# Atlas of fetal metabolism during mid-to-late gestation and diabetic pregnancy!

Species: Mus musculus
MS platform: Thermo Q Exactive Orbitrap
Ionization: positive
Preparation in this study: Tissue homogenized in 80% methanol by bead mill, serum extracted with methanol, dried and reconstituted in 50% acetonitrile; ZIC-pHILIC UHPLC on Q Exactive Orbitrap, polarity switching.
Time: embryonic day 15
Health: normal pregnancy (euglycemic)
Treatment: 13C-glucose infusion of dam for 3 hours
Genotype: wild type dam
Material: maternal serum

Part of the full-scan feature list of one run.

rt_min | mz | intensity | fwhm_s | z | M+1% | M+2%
7.46 | 147.0610 | 3.8e5 | 15 | - | - | -
7.46 | 189.1227 | 2.8e5 | 18 | - | - | -
7.46 | 130.0665 | 2.7e5 | 18 | - | - | -
7.46 | 148.0853 | 2.6e5 | 18 | - | - | -
7.46 | 225.1225 | 1.6e5 | 18 | - | - | -
7.46 | 130.0445 | 1.5e5 | 15 | - | - | -
7.46 | 149.0230 | 1.4e5 | 339 | - | - | -
7.46 | 150.1061 | 1.3e5 | 18 | - | - | -
7.46 | 126.0595 | 1.1e5 | 24 | - | - | -
7.46 | 177.1229 | 1.1e5 | 27 | - | - | -
7.46 | 345.0593 | 1.0e5 | 27 | - | - | -
7.46 | 131.0695 | 8.3e4 | 15 | - | - | -
7.46 | 273.0174 | 7.7e4 | 21 | - | - | -
7.46 | 130.0297 | 5.3e4 | 21 | - | - | -
7.51 | 296.1547 | 2.5e5 | 15 | - | - | -
7.51 | 522.1185 | 2.2e5 | 15 | - | - | -
7.51 | 85.0481 | 1.5e5 | 21 | - | - | -
7.51 | 86.0514 | 1.3e5 | 21 | - | - | -
7.51 | 258.0745 | 1.0e5 | 12 | - | - | -
7.51 | 272.0900 | 8.4e4 | 15 | - | - | -
7.51 | 302.1447 | 7.2e4 | 12 | - | - | -
7.51 | 292.1128 | 5.6e4 | 18 | - | - | -
7.51 | 75.0313 | 4.3e4 | 21 | - | - | -
7.56 | 147.0859 | 2.9e5 | 21 | - | - | -
7.56 | 147.0889 | 2.9e5 | 21 | - | - | -
7.56 | 149.0640 | 2.6e5 | 21 | - | - | -
7.56 | 171.0761 | 2.1e5 | 27 | - | - | -
7.56 | 261.1436 | 1.3e5 | 18 | - | - | -
7.56 | 515.1873 | 1.1e5 | 21 | 1 | 49 | -
7.56 | 131.0469 | 1.0e5 | 21 | - | - | -
7.56 | 297.1578 | 9.4e4 | 12 | - | - | -
7.56 | 204.1337 | 9.0e4 | 12 | - | - | -
7.56 | 126.0076 | 7.7e4 | 15 | - | - | -
7.61 | 358.1629 | 3.7e5 | 18 | - | - | -
7.61 | 146.0920 | 2.5e5 | 18 | - | - | -
7.61 | 130.0344 | 2.1e5 | 12 | - | - | -
7.61 | 177.0867 | 2.0e5 | 36 | - | - | -
7.61 | 173.0914 | 1.9e5 | 24 | - | - | -
7.61 | 130.0101 | 1.9e5 | 27 | - | - | -
7.61 | 161.1278 | 1.2e5 | 15 | - | - | -
7.61 | 150.0372 | 8.8e4 | 18 | - | - | -
7.61 | 160.1078 | 8.2e4 | 15 | - | - | -
7.61 | 136.0213 | 7.1e4 | 242 | - | - | -
7.61 | 268.1018 | 6.5e4 | 21 | - | - | -
7.61 | 256.2628 | 4.2e4 | 21 | - | - | -
7.66 | 363.1494 | 2.7e5 | 12 | - | - | -
7.66 | 144.9820 | 9.6e4 | 39 | - | - | -
7.71 | 514.1169 | 2.0e5 | 12 | - | - | -
7.71 | 463.0969 | 1.8e5 | 12 | - | - | -
7.71 | 143.1178 | 1.5e5 | 21 | - | - | -
7.71 | 208.1176 | 1.4e5 | 21 | - | - | -
7.71 | 479.1181 | 7.1e4 | 12 | - | - | -
7.76 | 256.0573 | 3.5e5 | 15 | - | - | -
7.76 | 134.0446 | 3.2e5 | 42 | - | - | -
7.76 | 189.0866 | 3.1e5 | 17 | - | - | -
7.76 | 308.0905 | 2.9e5 | 48 | - | - | -
7.76 | 547.1176 | 2.7e5 | 15 | - | - | -
7.76 | 421.0750 | 2.0e5 | 15 | - | - | -
7.76 | 222.1069 | 1.3e5 | 12 | - | - | -
7.76 | 326.1076 | 8.6e4 | 20 | - | - | -
7.76 | 212.0623 | 6.9e4 | 26 | - | - | -
7.76 | 265.0228 | 6.6e4 | 14 | - | - | -
7.80 | 293.0262 | 3.9e5 | 30 | - | - | -
7.80 | 227.1134 | 3.8e5 | 20 | 1 | 19 | -
7.80 | 102.0542 | 3.7e5 | 12 | - | - | -
7.80 | 192.0772 | 3.6e5 | 18 | - | - | -
7.80 | 346.0196 | 3.0e5 | 21 | - | - | -
7.80 | 293.0494 | 2.9e5 | 33 | - | - | -
7.80 | 330.9590 | 2.8e5 | 24 | - | - | -
7.80 | 464.0813 | 2.1e5 | 21 | - | - | -
7.80 | 271.5696 | 1.9e5 | 30 | - | - | -
7.80 | 193.0807 | 1.5e5 | 18 | - | - | -
7.80 | 430.9907 | 1.2e5 | 18 | - | - | -
7.80 | 125.9844 | 1.2e5 | 15 | - | - | -
7.80 | 172.0600 | 1.0e5 | 15 | - | - | -
7.80 | 276.1952 | 9.2e4 | 167 | - | - | -
7.80 | 360.1491 | 7.5e4 | 60 | - | - | -
7.80 | 137.0370 | 7.4e4 | 21 | - | - | -
7.80 | 240.1421 | 6.0e4 | 55 | - | - | -
7.85 | 376.0634 | 3.9e5 | 27 | - | - | -
7.85 | 331.1250 | 3.8e5 | 24 | - | - | -
7.85 | 331.0054 | 3.6e5 | 21 | - | - | -
7.85 | 293.1239 | 3.2e5 | 27 | - | - | -
7.85 | 166.0257 | 3.2e5 | 21 | - | - | -
7.85 | 370.5313 | 3.0e5 | 21 | - | - | -
7.85 | 323.0557 | 1.9e5 | 21 | - | - | -
7.85 | 331.9793 | 1.8e5 | 33 | - | - | -
7.85 | 472.0175 | 1.7e5 | 15 | - | - | -
7.85 | 342.0280 | 1.7e5 | 15 | - | - | -
7.85 | 391.1014 | 1.4e5 | 27 | - | - | -
7.85 | 88.0386 | 1.3e5 | 21 | - | - | -
7.85 | 332.2106 | 1.3e5 | 24 | - | - | -
7.85 | 618.1111 | 1.2e5 | 24 | - | - | -
7.85 | 371.9894 | 1.2e5 | 24 | - | - | -
7.85 | 959.1595 | 9.2e4 | 12 | - | - | -
7.85 | 235.0311 | 8.0e4 | 21 | - | - | -
7.85 | 91.2858 | 7.3e4 | 36 | - | - | -
7.85 | 77.8005 | 7.2e4 | 21 | - | - | -
7.90 | 287.0540 | 3.9e5 | 24 | - | - | -
7.90 | 73.5644 | 3.7e5 | 18 | - | - | -
